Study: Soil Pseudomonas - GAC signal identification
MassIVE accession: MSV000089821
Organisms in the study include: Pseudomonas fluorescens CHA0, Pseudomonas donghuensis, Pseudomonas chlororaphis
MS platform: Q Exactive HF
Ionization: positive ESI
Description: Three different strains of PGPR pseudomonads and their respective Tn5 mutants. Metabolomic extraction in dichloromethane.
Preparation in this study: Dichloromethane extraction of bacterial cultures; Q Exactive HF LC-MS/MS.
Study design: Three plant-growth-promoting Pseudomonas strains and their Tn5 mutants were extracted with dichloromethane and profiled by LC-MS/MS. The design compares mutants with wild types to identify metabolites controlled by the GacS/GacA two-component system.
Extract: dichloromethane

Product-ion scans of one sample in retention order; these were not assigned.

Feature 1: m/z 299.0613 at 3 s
0-5%	76.9829, 268.0003, 225.0436, 284.0291, 150.0761, 216.2345
5-25%	283.0489, 73.0474, 299.0614, 227.0409, 93.0547, 267.0161
25-60%	268.9957, 91.0577
60-100%	285.0275

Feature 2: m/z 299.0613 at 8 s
0-5%	225.0429, 50.9144, 55.0505, 168.9742
5-25%	91.0575, 283.0500, 299.0595, 284.9932, 73.0474, 93.0543, 227.0412
25-60%	268.9970
60-100%	285.0278

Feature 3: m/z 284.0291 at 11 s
5-25%	224.9247, 267.9989, 91.0577, 99.0349
60-100%	269.9781

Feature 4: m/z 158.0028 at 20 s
5-25%	106.9921, 78.9974, 113.0597, 72.0814
25-60%	97.0079
60-100%	125.0025

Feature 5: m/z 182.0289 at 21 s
0-5%	175.0078, 131.9533, 154.9817, 98.9561
5-25%	130.9818, 116.9662, 144.9972, 156.9973, 80.9455
60-100%	159.0130

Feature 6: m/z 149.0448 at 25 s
5-25%	111.0233, 65.0394
25-60%	149.0444, 121.0283, 73.0473, 93.0368, 75.0265
60-100%	91.0580

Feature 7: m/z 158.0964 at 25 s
0-5%	148.0185
5-25%	106.9922, 78.9974, 72.0813, 113.0598
25-60%	97.0079
60-100%	158.0963, 125.0025

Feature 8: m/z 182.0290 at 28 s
0-5%	175.0084, 144.9605
5-25%	130.9819, 116.9663, 144.9973, 156.9974, 80.9455
60-100%	159.0130

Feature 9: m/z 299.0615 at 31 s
5-25%	283.0296, 91.0580, 225.7410, 188.0422
25-60%	285.0277
60-100%	299.0613

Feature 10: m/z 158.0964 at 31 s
0-5%	55.9350, 95.0495, 128.9507, 146.9613
5-25%	106.9921, 78.9976, 72.0814, 113.0602
25-60%	97.0079
60-100%	125.0025, 158.0963

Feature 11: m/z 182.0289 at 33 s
0-5%	175.0090, 158.9768, 139.9815, 176.9792
5-25%	130.9820, 116.9664, 144.9969, 80.9455, 156.9971
60-100%	159.0130

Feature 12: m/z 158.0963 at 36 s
0-5%	72.0812, 146.9611, 113.0600, 95.0494, 128.9507, 153.9557
5-25%	78.9975, 55.9350
25-60%	97.0079, 106.9922
60-100%	125.0025, 158.0963

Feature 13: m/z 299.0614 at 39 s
0-5%	110.9613, 67.0294, 119.1352
5-25%	285.0301, 283.0309, 91.0577, 269.0421, 268.9973, 224.1623, 84.9602, 276.1222, 73.0473, 266.9991, 242.9901
60-100%	299.0608

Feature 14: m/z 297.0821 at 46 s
0-5%	153.0656, 267.0429, 141.9952, 239.0468, 72.9380
5-25%	91.0578, 73.0472, 253.0619, 281.0509, 225.0424, 269.0556, 287.0679, 227.0110, 245.0210, 265.0189
25-60%	271.0738, 266.9987
60-100%	283.0301

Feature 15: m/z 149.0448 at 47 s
5-25%	75.0267, 131.0319, 65.0391, 121.0387, 66.9123
25-60%	149.0443, 93.0371, 73.0473, 121.0284
60-100%	91.0578

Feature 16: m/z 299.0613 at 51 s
0-5%	211.0293
5-25%	283.0305, 269.0421, 268.9981, 91.0577, 73.0472, 84.9599, 224.9323, 276.1208, 281.0507, 280.1218
25-60%	285.0284
60-100%	299.0608

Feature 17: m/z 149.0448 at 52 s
5-25%	121.0285, 109.8731
25-60%	93.0370, 149.0444, 73.0472, 75.0267
60-100%	91.0577

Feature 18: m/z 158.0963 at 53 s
0-5%	72.0813, 153.9561, 128.9508, 95.0493, 148.0182
5-25%	106.9922, 55.9350, 113.0597, 78.9976, 146.9613
25-60%	97.0079
60-100%	125.0025, 158.0963

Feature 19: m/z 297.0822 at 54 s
0-5%	153.0650, 160.0060, 179.1171
5-25%	253.0631, 281.0505, 73.0473, 225.0421, 269.0589, 245.0211, 287.0684, 227.0110, 265.0214, 141.9939, 267.0332
25-60%	271.0734, 91.0579, 266.9989
60-100%	283.0302

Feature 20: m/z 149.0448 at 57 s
5-25%	115.9698, 65.0392, 121.0384, 61.9493, 100.9634, 93.0424
25-60%	149.0446, 93.0371, 121.0283, 75.0266, 73.0473
60-100%	91.0579

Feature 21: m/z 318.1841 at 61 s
0-5%	140.9423
5-25%	224.9400, 245.0948, 57.0705, 143.9627
25-60%	181.0962
60-100%	74.0969

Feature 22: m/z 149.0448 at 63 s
5-25%	75.0267, 115.9702, 65.0390, 90.9202
25-60%	93.0371, 73.0471, 121.0285
60-100%	91.0578, 149.0449

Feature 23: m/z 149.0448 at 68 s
5-25%	115.9705, 65.0392, 116.9654, 80.0056, 97.9972, 57.9116
25-60%	149.0446, 73.0473, 93.0372, 75.0265, 121.0284
60-100%	91.0579

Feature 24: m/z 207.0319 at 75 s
5-25%	113.8770, 85.0711
25-60%	135.0232
60-100%	203.9378

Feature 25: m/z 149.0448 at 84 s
5-25%	121.0282, 115.9699, 138.9855
25-60%	93.0372, 73.0473, 75.0266
60-100%	91.0577, 149.0446

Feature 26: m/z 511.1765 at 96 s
5-25%	301.0398, 303.3148, 205.9660, 146.8476
60-100%	319.0501

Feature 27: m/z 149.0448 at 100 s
5-25%	93.0707, 115.9701, 121.0655
25-60%	149.0450, 93.0372, 73.0475, 75.0267, 121.0284
60-100%	91.0578

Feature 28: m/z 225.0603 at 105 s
25-60%	209.0306, 211.0084, 121.8613
60-100%	220.9802

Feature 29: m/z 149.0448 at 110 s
5-25%	75.0265, 115.9699, 117.9145, 79.9379
25-60%	93.0374, 73.0472, 121.0283
60-100%	91.0578, 149.0444

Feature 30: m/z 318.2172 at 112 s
5-25%	57.0705, 222.2189, 222.2394
60-100%	74.0970

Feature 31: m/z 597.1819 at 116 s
0-5%	532.0900, 107.1049, 148.1369, 88.0863
5-25%	569.1859, 353.0594, 325.0650
25-60%	371.0725
60-100%	343.0764

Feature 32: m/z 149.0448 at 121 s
5-25%	75.0265, 121.0386, 115.9702, 81.0208
25-60%	121.0482, 93.0372, 73.0472, 121.0283
60-100%	91.0578, 149.0444

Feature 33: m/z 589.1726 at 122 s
0-5%	266.9301, 343.0741, 75.9875, 127.1161
5-25%	220.0384, 345.0500, 318.0610, 70.0657, 301.0645, 174.1226, 173.1200, 299.0502, 303.3334, 346.0502
60-100%	317.0577

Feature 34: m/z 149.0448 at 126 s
5-25%	75.0270, 65.0391, 121.0384
25-60%	149.0446, 73.0473, 93.0368, 121.0283, 132.0526
60-100%	91.0580

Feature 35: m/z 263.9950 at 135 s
0-5%	259.0206, 224.9474, 194.9733, 108.0462
5-25%	263.9949, 222.9681
60-100%	240.9788, 258.9895

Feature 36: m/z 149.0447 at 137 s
5-25%	75.0266, 104.1267, 121.0382
25-60%	93.0372, 149.0450, 73.0473, 121.0283
60-100%	91.0578

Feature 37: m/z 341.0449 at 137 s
0-5%	161.0589, 206.1034, 224.9364, 150.9863, 92.0748
5-25%	91.0579, 207.0644, 73.0472
60-100%	206.0810, 189.0545

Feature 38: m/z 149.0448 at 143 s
5-25%	115.9700, 129.1637, 121.0398
25-60%	149.0452, 73.0474, 93.0368, 75.0265, 121.0285
60-100%	91.0578

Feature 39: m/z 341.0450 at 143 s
0-5%	138.9979, 322.1749
5-25%	91.0575, 207.0650, 222.7547, 73.0471, 210.0261, 141.9575
60-100%	206.0809, 189.0543

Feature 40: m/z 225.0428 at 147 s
0-5%	222.8390, 95.0855, 86.0968, 56.9098
5-25%	111.0552
60-100%	225.0422

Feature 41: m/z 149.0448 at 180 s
5-25%	75.0268, 65.0389, 94.9407, 92.0190
25-60%	93.0372, 149.0454, 121.0284, 73.0472
60-100%	91.0577

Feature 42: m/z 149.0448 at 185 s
5-25%	75.0266, 142.0586, 94.9898, 71.9516
25-60%	149.0444, 73.0472, 93.0367, 121.0282
60-100%	91.0578

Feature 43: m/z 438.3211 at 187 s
5-25%	195.1375, 219.2471, 219.2732, 338.1881, 81.0747, 235.7890, 135.1000
25-60%	298.2006
60-100%	338.2317, 438.3210

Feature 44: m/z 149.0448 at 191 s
5-25%	65.0391, 121.0377
25-60%	93.0371, 75.0265, 73.0471
60-100%	91.0578, 149.0447, 121.0288

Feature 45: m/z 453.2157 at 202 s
5-25%	149.0710, 303.3326, 104.0531, 331.0851, 94.0291, 247.2122, 254.7742, 90.8855
60-100%	70.0657, 229.1547

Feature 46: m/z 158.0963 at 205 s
0-5%	128.9505, 78.9975, 153.9556, 135.9455, 95.0494, 116.0712, 130.0657, 72.9377, 125.9612, 107.9510
5-25%	97.0079, 106.9922, 55.9350, 113.0600, 72.0814, 146.9613
25-60%	125.0025
60-100%	158.0963

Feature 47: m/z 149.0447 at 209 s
5-25%	65.0388, 115.9703, 80.9708
25-60%	93.0367, 73.0471, 121.0284, 75.0265
60-100%	91.0577, 149.0445

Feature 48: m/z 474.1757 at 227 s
0-5%	234.1264, 303.3359, 223.0592, 180.8314
5-25%	163.0750, 150.0909, 147.0795, 204.1012, 235.0611, 180.1018
60-100%	121.0649

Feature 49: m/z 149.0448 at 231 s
5-25%	93.0701, 82.0006
25-60%	149.0449, 93.0369, 73.0472, 65.0392, 75.0265
60-100%	91.0580, 121.0285

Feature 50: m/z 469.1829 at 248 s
5-25%	70.0655, 303.3304, 133.9260, 330.2332
25-60%	319.1143
60-100%	469.1838, 133.0648

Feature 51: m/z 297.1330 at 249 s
0-5%	105.0700, 69.0339, 103.1202, 189.9181, 143.9117
5-25%	266.9993, 221.0657, 91.0575, 281.0515, 73.0471
25-60%	283.0302
60-100%	133.0648

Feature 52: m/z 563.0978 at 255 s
5-25%	223.0592, 341.0465, 224.9697, 207.0647
25-60%	189.0539
60-100%	206.0806

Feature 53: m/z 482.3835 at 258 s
0-5%	282.0463
5-25%	57.0704, 224.9701
60-100%	74.0970

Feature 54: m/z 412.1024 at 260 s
0-5%	213.0169, 72.0811, 350.1013, 91.0543, 223.0356, 215.0332, 158.0594, 187.0380, 251.0245
5-25%	231.0288, 259.0238, 205.0497, 223.0597, 130.0647
25-60%	249.0391, 295.0446
60-100%	251.0546, 233.0443

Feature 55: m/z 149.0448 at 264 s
5-25%	65.0393, 65.9282, 93.0703, 56.0247
25-60%	121.0290, 93.0368, 73.0473, 149.0452, 75.0267
60-100%	91.0580

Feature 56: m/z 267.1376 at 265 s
5-25%	155.0848, 179.0850, 207.1160, 129.0699, 165.0690, 141.0689, 79.0542, 91.0540, 117.0695, 239.1412, 93.0697, 69.0336, 249.1251, 67.0545, 225.0894, 131.0848, 171.0790
60-100%	267.1365

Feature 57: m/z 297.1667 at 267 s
5-25%	91.0576, 266.9985, 281.0525, 73.0472, 225.0420, 127.0371, 192.0455
25-60%	297.1686
60-100%	133.0648, 283.0304

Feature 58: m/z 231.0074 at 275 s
0-5%	158.0750, 155.0601
5-25%	166.0229
25-60%	194.0415, 231.0072
60-100%	193.0337, 156.0679

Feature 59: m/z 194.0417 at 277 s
0-5%	91.0078
5-25%	157.0716, 166.0225, 149.0591, 135.0435, 137.0451
60-100%	194.0401

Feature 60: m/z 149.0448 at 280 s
5-25%	65.0391, 79.0550, 113.9869
25-60%	93.0368, 149.0445, 73.0472, 75.0266
60-100%	91.0577, 121.0286

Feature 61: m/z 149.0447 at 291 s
5-25%	65.0389, 121.0379
25-60%	73.0472, 75.0266
60-100%	91.0577, 121.0291, 149.0445, 93.0367

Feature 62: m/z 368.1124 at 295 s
0-5%	130.0656, 177.0534, 161.9018, 205.0278
5-25%	223.0602, 222.1564, 158.0595, 191.0329
25-60%	205.0490, 233.0443
60-100%	251.0545

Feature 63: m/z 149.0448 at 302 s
5-25%	75.0264, 65.0393, 93.0700, 142.8343
25-60%	93.0375, 149.0448, 73.0474, 121.0286
60-100%	91.0579

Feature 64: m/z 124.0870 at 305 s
5-25%	83.0611, 107.6709, 59.1981, 74.6197, 67.4099
60-100%	124.0868

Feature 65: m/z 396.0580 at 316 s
0-5%	303.3426, 318.0734, 290.0821, 209.8337, 97.9554, 63.0883, 364.0363, 289.0114
5-25%	364.0804, 278.0031, 219.9394, 346.0709
25-60%	313.9794, 360.0815
60-100%	396.0576

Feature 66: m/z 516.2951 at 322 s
5-25%	119.0856, 57.0705
60-100%	74.0969

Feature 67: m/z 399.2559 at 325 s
0-5%	388.2923, 323.3138, 64.0795
5-25%	219.0411, 303.3192, 216.0446
25-60%	119.0857
60-100%	399.2561

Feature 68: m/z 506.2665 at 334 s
5-25%	119.0856, 57.0705
60-100%	74.0969

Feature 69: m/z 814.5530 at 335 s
0-5%	102.0548, 215.1377, 469.3259, 185.0914, 167.0813, 231.0966, 326.1689, 203.1022, 84.0449, 101.0709, 245.1864
5-25%	187.1440, 213.0868, 552.3658, 195.0770
25-60%	312.2892, 340.2840
60-100%	86.0968

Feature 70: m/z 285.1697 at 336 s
5-25%	155.0188, 237.0968, 153.0032, 221.1021
60-100%	171.0137

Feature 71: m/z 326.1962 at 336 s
0-5%	219.0860, 74.0968
5-25%	303.1802, 155.0188, 221.1023, 153.0033
25-60%	237.0970
60-100%	171.0138

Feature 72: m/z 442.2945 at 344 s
5-25%	57.0705
25-60%	119.0856
60-100%	74.0969

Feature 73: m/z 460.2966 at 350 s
0-5%	225.0111
5-25%	57.0704, 387.2060, 331.1036
25-60%	331.1455, 275.0831
60-100%	74.0970

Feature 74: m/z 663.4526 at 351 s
0-5%	55.0281, 86.0967, 251.0462, 495.3510, 55.0309, 225.0126
5-25%	607.3932
25-60%	383.1403, 327.0776, 551.3278, 57.0705
60-100%	495.2652, 439.2029
